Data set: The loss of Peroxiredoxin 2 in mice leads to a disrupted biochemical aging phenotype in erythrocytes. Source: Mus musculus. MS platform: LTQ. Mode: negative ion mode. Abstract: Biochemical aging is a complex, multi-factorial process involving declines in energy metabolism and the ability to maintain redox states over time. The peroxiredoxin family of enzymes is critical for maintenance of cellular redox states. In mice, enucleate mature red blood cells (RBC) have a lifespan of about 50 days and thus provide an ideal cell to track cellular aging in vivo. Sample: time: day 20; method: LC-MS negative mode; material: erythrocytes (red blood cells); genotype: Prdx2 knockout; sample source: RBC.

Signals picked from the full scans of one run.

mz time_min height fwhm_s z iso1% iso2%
257.3 1.99 1.2e3 6 - - -
636.2 1.99 1.2e3 1 - - -
228.2 2.00 2.0e3 9 - - -
463.0 2.00 1.0e3 3 - - -
268.6 2.01 1.3e3 3 - - -
228.9 2.02 4.5e3 13 - - -
244.8 2.02 2.0e3 10 - - -
156.2 2.02 1.1e3 4 - - -
132.2 2.03 3.5e3 4 - - -
246.9 2.03 1.3e3 12 - - -
242.7 2.03 1.3e3 2 - - -
250.9 2.04 1.5e3 9 - - -
202.3 2.04 9.8e2 11 - - -
465.2 2.05 1.2e3 2 - - -
373.1 2.05 9.5e2 4 - - -
191.1 2.05 1.1e3 16 - - -
235.1 2.05 1.0e3 10 - - -
272.5 2.05 9.6e2 9 - - -
328.7 2.06 1.3e3 4 - - -
443.1 2.08 8.2e3 2 1 30 9
427.1 2.08 2.0e3 3 1 32 -
138.1 2.09 5.1e3 3 - - -
266.6 2.09 1.1e3 10 - - -
261.1 2.10 1.4e3 9 - - -
286.5 2.11 1.4e3 13 - - -
259.1 2.11 1.0e3 6 - - -
221.9 2.12 4.2e3 3 - - -
301.2 2.12 1.2e3 6 - - -
312.8 2.12 1.1e3 4 - - -
278.3 2.12 1.4e3 4 - - -
206.2 2.12 1.2e3 2 - - -
284.3 2.13 1.8e3 9 - - -
663.6 2.14 1.2e3 2 - - -
834.8 2.15 3.4e3 2 1 26 -
120.4 2.15 3.1e3 3 - - -
246.2 2.15 2.3e3 10 - - -
938.4 2.15 2.0e3 3 - - -
300.4 2.15 1.8e3 4 - - -
462.2 2.15 1.6e3 3 - - -
306.1 2.15 1.4e3 5 - - -
299.5 2.15 1.2e3 2 - - -
264.3 2.15 1.0e3 8 - - -
439.3 2.15 6.2e3 3 - - -
291.9 2.15 5.4e3 4 1 24 -
440.3 2.15 3.6e3 2 1 20 -
478.3 2.15 3.2e3 2 - - -
834.2 2.15 2.8e3 2 - - -
268.1 2.15 1.8e3 3 - - -
224.0 2.15 1.5e3 3 - - -
276.1 2.15 1.3e3 3 - - -
244.2 2.15 1.3e3 7 - - -
479.0 2.15 1.1e3 3 - - -
453.0 2.15 1.0e3 4 - - -
258.5 2.15 9.5e2 3 - - -
415.3 2.16 7.4e3 2 - - -
269.2 2.16 6.8e3 4 - - -
253.2 2.16 6.1e3 3 - - -
940.1 2.16 2.7e3 3 - - -
623.7 2.16 2.1e3 3 - - -
308.1 2.16 1.2e3 3 - - -
271.2 2.16 1.1e3 3 - - -
240.2 2.16 1.1e3 5 - - -
649.1 2.16 1.0e3 4 - - -
339.3 2.17 1.9e3 2 - - -
291.1 2.17 1.5e3 3 - - -
646.9 2.17 1.4e3 4 - - -
427.0 2.17 1.4e3 1 - - -
648.0 2.17 1.1e3 2 - - -
438.3 2.18 1.5e3 4 - - -
670.3 2.18 1.1e3 4 - - -
329.6 2.19 1.0e3 4 - - -
373.2 2.19 1.0e3 3 - - -
313.8 2.20 1.0e3 2 - - -
328.2 2.21 1.2e3 9 - - -
381.2 2.23 2.1e3 2 1 32 -
417.2 2.23 1.4e3 2 - - -
192.1 2.24 5.3e3 2 - - -
120.5 2.25 3.6e3 4 - - -
280.4 2.25 1.0e3 5 - - -
784.2 2.25 1.9e3 2 1 49 -
236.4 2.25 1.4e3 3 - - -
191.2 2.26 4.4e3 2 - - -
242.2 2.26 1.1e3 8 - - -
160.3 2.27 2.1e3 2 - - -
266.3 2.28 1.1e3 6 - - -
144.3 2.28 2.8e3 6 - - -
250.9 2.28 1.7e3 6 - - -
334.7 2.28 1.3e3 8 - - -
223.0 2.30 1.4e3 6 - - -
246.7 2.30 1.1e3 5 - - -
250.2 2.31 1.1e3 7 - - -
280.6 2.31 1.0e3 2 - - -
328.7 2.32 1.3e3 11 - - -
314.4 2.32 1.1e3 7 - - -
174.2 2.32 1.0e3 44 - - -
282.4 2.33 1.8e3 9 - - -
301.1 2.33 1.0e3 10 - - -
391.1 2.34 3.3e3 3 1 27 9
412.9 2.34 1.0e3 3 - - -
252.0 2.35 9.8e2 6 - - -
